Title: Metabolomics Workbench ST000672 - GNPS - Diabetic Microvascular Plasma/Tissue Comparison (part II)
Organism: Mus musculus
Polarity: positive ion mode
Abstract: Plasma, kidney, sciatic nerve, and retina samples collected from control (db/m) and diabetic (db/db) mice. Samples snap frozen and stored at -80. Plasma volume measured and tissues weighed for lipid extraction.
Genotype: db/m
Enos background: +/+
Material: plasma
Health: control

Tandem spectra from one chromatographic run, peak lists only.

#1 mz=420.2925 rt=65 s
69.033	41
83.083	68
88.114	999
99.079	99
100.112	532
141.087	89
268.973	123
297.000	193
313.025	331
325.046	292
343.056	138
360.176	95
403.164	100
403.274	150

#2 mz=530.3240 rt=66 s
88.113	60
132.134	6
132.143	21
184.074	73
371.236	10
402.985	20
512.304	45
512.327	19
513.216	23
513.237	76
513.301	76
530.331	999

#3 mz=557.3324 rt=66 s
59.061	882
103.133	52
104.109	524
105.110	158
133.079	118
177.113	547
184.075	999
185.074	699
185.098	70
266.162	335
291.233	789
393.149	509
453.190	438
496.959	344
498.220	229
512.200	969
512.228	930
522.413	117
522.444	235
539.343	477

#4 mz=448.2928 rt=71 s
59.063	156
88.113	69
100.115	50
270.190	57
289.142	39
306.172	142
306.187	61
365.227	74
390.241	999
413.264	110
413.297	212
415.257	31
448.298	719

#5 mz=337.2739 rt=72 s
59.061	999
84.087	134
100.119	49
111.080	51
151.063	240
201.040	69
209.110	282
216.947	575
236.136	75
249.169	308
254.149	156
254.179	622
279.077	489
301.230	85
309.301	257
319.269	261
320.179	175

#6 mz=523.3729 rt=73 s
100.113	83
104.106	71
125.001	42
184.072	462
185.076	334
186.076	352
187.084	48
289.182	153
306.181	151
307.189	37
390.241	999
391.242	161
391.260	90
446.256	79
489.338	202
490.353	280
505.341	287

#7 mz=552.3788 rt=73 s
104.107	33
184.074	122
476.314	75
494.322	999
552.382	75

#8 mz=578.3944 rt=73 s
184.073	211
502.326	53
520.341	999
578.395	124

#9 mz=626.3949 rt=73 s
184.073	115
550.331	59
568.341	999
626.395	104

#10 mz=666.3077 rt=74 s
104.104	20
104.110	14
184.069	16
296.058	24
367.195	132
367.211	30
447.160	17
503.170	36
503.193	65
503.227	13
547.209	59
547.230	29
550.256	145
606.289	395
649.222	71
666.308	999

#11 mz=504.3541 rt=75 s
91.057	33
147.111	35
271.241	38
291.191	163
299.258	40
303.188	397
318.191	41
321.193	87
330.279	31
332.286	63
356.154	135
361.280	60
361.295	49
362.287	44
363.280	341
375.253	343
405.223	35
405.252	999
413.239	111
445.232	271
486.288	76
486.304	107
504.350	859

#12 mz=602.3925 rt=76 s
184.073	117
526.343	45
544.341	999
602.388	101

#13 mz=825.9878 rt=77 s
104.108	65
146.982	31
184.076	57
337.282	41
483.250	359
520.346	215
531.244	188
542.324	999
543.309	72
543.330	113
550.320	44
558.304	79
566.325	192
568.332	193
568.362	115
569.342	76
590.302	130
590.324	416
591.331	132
722.303	30
809.483	34
825.987	466

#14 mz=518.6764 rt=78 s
86.099	79
143.157	203
146.983	385
184.075	546
313.264	75
313.281	225
398.968	254
455.199	588
459.240	999
459.267	91
483.332	280
502.341	285

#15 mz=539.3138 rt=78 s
86.096	8
104.110	125
125.002	9
162.949	21
184.072	14
192.957	20
203.046	7
240.102	33
319.193	75
337.279	12
346.025	12
358.008	12
371.183	18
455.185	83
455.198	68
456.210	10
473.205	10
480.231	10
499.217	32
502.273	16
502.321	140
502.342	45
502.360	7
503.333	7
509.777	29
520.357	33
537.605	26
539.315	999

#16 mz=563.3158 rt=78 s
60.088	8
104.108	143
136.935	8
162.951	13
184.076	56
337.275	42
367.196	50
385.269	13
455.209	21
502.318	22
502.339	28
503.176	15
503.191	116
526.330	45
533.782	68
547.220	15
550.330	112
563.315	999

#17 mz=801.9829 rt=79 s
104.108	34
184.076	58
483.249	273
502.327	44
520.341	460
521.346	51
542.323	999
543.320	89
543.343	41
544.324	35
558.294	38
566.315	34
801.985	231

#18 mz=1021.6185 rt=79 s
184.074	33
502.330	39
520.340	999
544.337	150
1021.620	526

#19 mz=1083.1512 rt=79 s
104.107	8
483.248	12
520.345	38
521.342	6
534.353	12
542.316	10
542.344	10
543.297	6
543.347	8
544.327	6
545.323	8
558.293	21
568.319	30
822.993	27
823.490	8
974.522	11
1022.499	14
1022.517	14
1022.555	17
1061.662	12
1079.715	12
1081.622	6
1083.142	999

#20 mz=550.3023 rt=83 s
104.108	31
311.261	60
387.278	30
409.279	46
483.259	33
489.224	50
489.251	50
491.278	264
507.233	284
507.253	179
550.302	999

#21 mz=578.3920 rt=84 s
184.074	121
502.329	72
520.340	999
578.394	126

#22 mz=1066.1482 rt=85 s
104.106	20
184.073	24
461.247	8
483.258	23
484.265	11
496.331	5
496.345	35
518.324	37
520.341	106
521.341	48
542.318	90
542.347	13
543.325	27
543.343	20
544.331	29
544.343	9
546.348	58
547.367	11
570.349	35
570.368	10
571.355	9
592.336	9
623.450	9
1040.692	8
1062.680	28
1062.734	12
1063.700	12
1066.138	999

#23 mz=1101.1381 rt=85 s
104.107	104
342.337	19
459.240	50
518.319	38
518.330	30
519.326	38
520.343	15
542.324	276
543.328	34
544.335	39
558.284	16
558.305	26
566.313	16
1038.644	22
1061.669	11
1061.692	22
1068.599	11
1070.110	22
1070.147	22
1071.131	11
1071.154	22
1101.141	999

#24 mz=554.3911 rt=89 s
184.074	285
478.329	62
496.341	999
554.392	142

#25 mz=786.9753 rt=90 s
104.108	106
184.074	129
443.263	30
459.240	92
459.260	15
476.234	8
478.334	8
496.337	144
497.350	64
502.343	89
518.306	123
518.336	82
519.305	25
519.329	16
520.315	8
526.351	17
527.307	41
534.288	42
534.309	33
539.316	58
542.325	67
560.325	55
577.388	9
683.317	66
786.974	999

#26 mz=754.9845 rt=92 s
104.107	49
184.073	103
459.249	206
478.332	83
496.340	673
497.346	113
518.322	999
519.325	115
754.995	415

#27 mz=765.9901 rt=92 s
459.250	261
518.322	999
519.325	115
765.984	178

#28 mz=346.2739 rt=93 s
71.053	27
80.976	21
98.985	361
105.071	24
119.085	26
141.064	19
162.944	30
174.988	94
174.998	92
175.023	21
176.994	121
187.104	97
251.005	144
252.996	168
253.017	25
254.249	50
311.293	42
327.966	43
329.007	545
329.034	72
329.094	43
346.274	999

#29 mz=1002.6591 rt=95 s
104.109	10
184.073	15
459.245	12
478.329	15
496.340	105
518.321	54
754.987	16
991.672	323
992.673	64
1002.658	999

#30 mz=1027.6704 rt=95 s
104.112	5
184.074	5
459.242	11
496.341	60
497.337	12
510.357	8
518.328	55
519.334	27
544.364	7
545.377	9
546.364	30
547.348	6
568.335	12
991.629	14
991.670	83
992.661	26
1013.650	105
1014.613	6
1014.655	43
1015.669	33
1015.705	13
1027.665	999

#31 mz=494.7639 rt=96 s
184.073	944
431.186	963
463.761	999
464.280	571
472.774	432
473.276	721

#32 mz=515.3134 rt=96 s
86.099	9
104.108	81
118.921	6
136.930	6
162.947	26
184.072	12
222.019	5
236.984	7
240.098	12
260.926	6
286.936	8
295.196	11
313.274	39
316.951	13
346.012	5
419.188	14
431.187	36
475.214	14
478.256	26
478.330	138
479.329	9
485.777	51
496.340	5
511.165	8
513.675	20
515.314	999

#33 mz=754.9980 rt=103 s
104.107	64
184.072	117
459.249	224
478.329	96
496.340	999
497.339	86
518.321	964
519.322	122
522.361	151

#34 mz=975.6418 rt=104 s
184.073	41
496.341	396
504.341	30
522.356	999
915.470	35
975.645	552

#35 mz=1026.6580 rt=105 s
104.107	16
459.244	65
485.255	10
485.270	13
486.265	11
496.335	32
502.360	15
510.357	10
518.323	235
519.321	24
522.337	14
522.362	32
523.344	14
529.373	10
544.334	235
545.336	59
546.335	12
547.355	12
568.337	9
863.382	8
1013.614	52
1013.663	244
1014.630	13
1014.667	43
1017.693	14
1023.329	12
1023.721	18
1026.671	999

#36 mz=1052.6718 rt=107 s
104.107	20
485.261	62
518.324	81
519.318	15
522.356	41
523.369	13
530.373	17
531.378	11
543.328	13
544.340	316
545.343	58
1039.676	292
1039.719	12
1040.668	30
1040.693	23
1050.750	12
1052.684	999

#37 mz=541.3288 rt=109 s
71.078	12
86.100	23
104.107	119
162.948	30
184.074	105
185.074	24
192.959	12
240.100	31
260.920	11
316.949	12
321.218	25
339.293	46
393.154	16
457.202	89
475.196	11
481.162	11
481.185	23
483.370	15
501.202	12
501.224	29
504.266	21
504.342	172
504.382	18
511.789	23
511.811	72
523.359	87
539.618	16
541.332	999

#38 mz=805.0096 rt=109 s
485.261	218
485.291	88
544.341	999
545.341	62
805.007	229

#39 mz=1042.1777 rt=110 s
104.108	12
184.069	15
460.246	6
473.267	32
474.263	7
496.350	18
518.323	25
519.318	6
520.320	12
520.339	9
522.353	49
522.377	6
523.358	17
532.343	74
533.338	35
544.336	54
545.340	43
546.332	13
547.350	6
781.519	9
802.505	9
938.513	8
982.507	8
1017.662	10
1038.318	8
1039.669	8
1040.643	9
1042.181	999

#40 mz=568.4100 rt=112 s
184.074	190
492.345	61
510.357	999
568.409	121

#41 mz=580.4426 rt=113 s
184.074	128
504.346	59
522.357	999

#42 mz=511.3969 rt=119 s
86.098	47
104.108	241
105.111	69
125.001	81
184.074	999
185.077	340
328.294	78
434.277	33
493.350	616
509.733	47

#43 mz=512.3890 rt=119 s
86.099	56
104.108	254
105.111	92
125.000	77
184.074	999
185.077	431
186.078	340
327.201	39
329.297	63
435.274	35
492.347	33
494.351	680
510.742	55

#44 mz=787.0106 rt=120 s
473.265	254
532.337	999
533.339	83
787.005	136

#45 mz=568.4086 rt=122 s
184.074	130
492.345	82
510.356	999
568.409	120

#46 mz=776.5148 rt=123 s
104.107	38
184.075	63
473.268	90
474.268	59
492.341	44
493.352	27
510.356	349
511.361	172
512.355	18
532.339	578
533.346	196
567.186	19
687.430	19
716.313	25
776.519	999

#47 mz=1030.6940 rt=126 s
104.108	188
184.076	71
474.289	86
498.295	59
510.334	89
510.356	304
519.316	120
520.322	487
521.329	180
532.334	999
533.343	333
534.349	182
544.311	122
544.347	268
546.368	123
547.350	215
731.438	142
773.376	109
970.569	204
970.622	82
972.657	123
1012.544	167
1012.612	84

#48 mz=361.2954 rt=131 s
164.081	36
301.212	999
361.294	764

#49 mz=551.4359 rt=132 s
295.194	999
551.433	683

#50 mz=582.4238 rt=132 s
184.073	367
506.362	46
524.372	999
582.422	121

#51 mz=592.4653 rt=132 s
184.071	60
295.194	999
524.366	33
524.388	35
532.331	99
533.253	51
533.271	100
551.433	787
557.451	67
592.459	162
